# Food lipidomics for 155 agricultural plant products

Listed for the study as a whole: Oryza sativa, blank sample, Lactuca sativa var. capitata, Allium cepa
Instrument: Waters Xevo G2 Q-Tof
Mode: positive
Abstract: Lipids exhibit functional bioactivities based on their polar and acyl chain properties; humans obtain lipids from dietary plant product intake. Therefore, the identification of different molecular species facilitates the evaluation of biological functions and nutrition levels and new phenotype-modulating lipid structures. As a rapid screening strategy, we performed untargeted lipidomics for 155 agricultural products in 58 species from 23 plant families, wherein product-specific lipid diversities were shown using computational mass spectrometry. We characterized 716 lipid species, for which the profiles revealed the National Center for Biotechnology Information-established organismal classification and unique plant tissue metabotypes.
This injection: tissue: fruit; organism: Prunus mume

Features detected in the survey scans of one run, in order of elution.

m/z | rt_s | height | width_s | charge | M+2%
762.6268 | 580 | 3.3e2 | 5 | - | -
383.3691 | 581 | 1.2e3 | 5 | - | -
1008.9085 | 581 | 9.6e2 | 3 | - | -
899.8316 | 581 | 8.0e2 | 3 | - | -
1073.9389 | 581 | 7.0e2 | 2 | - | -
128.1082 | 581 | 4.8e2 | 7 | - | -
409.3967 | 581 | 4.1e2 | 1 | - | -
383.3648 | 581 | 8.6e2 | 2 | - | -
898.8207 | 581 | 8.2e2 | 3 | - | -
1129.9243 | 581 | 6.4e2 | 2 | - | -
924.8406 | 581 | 6.3e2 | 3 | - | -
397.3770 | 581 | 5.6e2 | 3 | - | -
816.6790 | 581 | 4.8e2 | 1 | - | -
151.1241 | 581 | 4.5e2 | 3 | - | -
871.5767 | 581 | 3.6e2 | 3 | - | -
1022.8681 | 581 | 7.4e2 | 2 | - | -
1075.9624 | 581 | 4.5e2 | 2 | - | -
1121.7860 | 581 | 5.9e2 | 4 | - | -
690.5090 | 581 | 5.4e2 | 3 | - | -
170.1329 | 582 | 9.2e2 | 2 | - | -
1062.8923 | 582 | 9.0e2 | 2 | - | -
1129.9023 | 582 | 7.2e2 | 2 | - | -
427.3727 | 582 | 6.7e2 | 4 | - | -
898.8363 | 582 | 5.4e2 | 2 | - | -
1103.9113 | 582 | 4.2e2 | 2 | - | -
881.8320 | 582 | 1.2e3 | 2 | - | -
1038.9987 | 582 | 9.4e2 | 1 | - | -
1040.0218 | 582 | 3.7e2 | 1 | - | -
384.3701 | 582 | 3.6e2 | 4 | - | -
188.9607 | 582 | 8.3e2 | 3 | - | -
139.1236 | 582 | 6.1e2 | 2 | - | -
410.3782 | 582 | 4.8e2 | 2 | - | -
114.0916 | 582 | 4.4e2 | 1 | - | -
663.6029 | 582 | 3.6e2 | 3 | - | -
708.6891 | 582 | 3.4e2 | 2 | - | -
1063.9144 | 582 | 6.1e2 | 5 | - | -
1102.8784 | 582 | 4.1e2 | 2 | - | -
1049.9021 | 582 | 4.0e2 | 2 | - | -
147.9317 | 583 | 1.3e3 | 20 | - | -
1130.9413 | 583 | 7.0e2 | 3 | - | -
183.1437 | 583 | 3.8e2 | 3 | - | -
748.6103 | 583 | 3.5e2 | 3 | - | -
1061.8980 | 583 | 1.3e3 | 3 | - | -
882.8487 | 583 | 6.6e2 | 2 | - | -
816.6665 | 583 | 6.6e2 | 1 | - | -
790.6686 | 583 | 5.7e2 | 10 | - | -
871.5696 | 583 | 3.9e2 | 7 | - | -
207.1612 | 583 | 3.4e2 | 1 | - | -
427.3725 | 583 | 4.7e2 | 1 | - | -
769.7485 | 583 | 3.5e2 | 2 | - | -
1104.9395 | 583 | 3.3e2 | 2 | - | -
129.0997 | 583 | 6.5e2 | 5 | - | -
882.8219 | 583 | 5.0e2 | 3 | - | -
171.1542 | 583 | 4.3e2 | 3 | - | -
695.6595 | 583 | 3.5e2 | 3 | - | -
392.2842 | 584 | 5.3e2 | 3 | - | -
425.4195 | 584 | 3.6e2 | 2 | - | -
142.1226 | 584 | 3.5e2 | 4 | - | -
1047.8862 | 584 | 7.9e2 | 1 | - | -
791.6632 | 584 | 6.1e2 | 2 | - | -
818.6654 | 584 | 4.8e2 | 2 | - | -
1087.9225 | 584 | 4.4e2 | 2 | - | -
817.6902 | 584 | 1.0e3 | 1 | - | -
747.6049 | 584 | 7.2e2 | 2 | - | -
688.5033 | 584 | 4.5e2 | 3 | - | -
676.7122 | 584 | 3.9e2 | 3 | - | -
716.5170 | 584 | 3.6e2 | 3 | - | -
410.3843 | 585 | 6.9e2 | 6 | - | -
1062.9079 | 585 | 1.1e3 | 7 | - | -
1039.0005 | 585 | 7.0e2 | 2 | - | -
279.1596 | 585 | 5.5e2 | 8 | - | -
1047.8984 | 585 | 1.2e3 | 1 | - | -
690.4990 | 585 | 7.3e2 | 3 | - | -
1048.8886 | 585 | 6.3e2 | 5 | - | -
768.7675 | 585 | 3.5e2 | 2 | - | -
709.6749 | 585 | 3.3e2 | 2 | - | -
768.7522 | 585 | 6.3e2 | 2 | - | -
397.3802 | 585 | 6.0e2 | 2 | - | -
129.0613 | 585 | 5.2e2 | 2 | - | -
1129.8754 | 585 | 4.0e2 | 3 | - | -
1104.9134 | 585 | 4.0e2 | 2 | - | -
848.7591 | 585 | 3.5e2 | 1 | - | -
817.6781 | 586 | 1.3e3 | 1 | - | -
748.6693 | 586 | 6.6e2 | 1 | - | -
125.1051 | 586 | 5.5e2 | 5 | - | -
694.6458 | 586 | 4.4e2 | 2 | 1 | -
716.5300 | 586 | 3.6e2 | 4 | - | -
790.6475 | 586 | 6.1e2 | 2 | - | -
408.3699 | 586 | 5.6e2 | 2 | - | -
129.1036 | 586 | 4.8e2 | 5 | - | -
338.3421 | 586 | 4.8e2 | 4 | - | -
1049.9081 | 586 | 4.0e2 | 3 | - | -
1046.8867 | 586 | 1.3e3 | 7 | - | -
607.5432 | 586 | 1.1e3 | 7 | - | -
111.0910 | 586 | 9.8e2 | 2 | - | -
816.6832 | 586 | 8.3e2 | 4 | - | -
407.3658 | 586 | 8.2e2 | 4 | - | -
171.1488 | 586 | 5.1e2 | 2 | - | -
1061.8763 | 586 | 4.3e2 | 2 | - | -
738.7034 | 586 | 3.9e2 | 2 | - | -
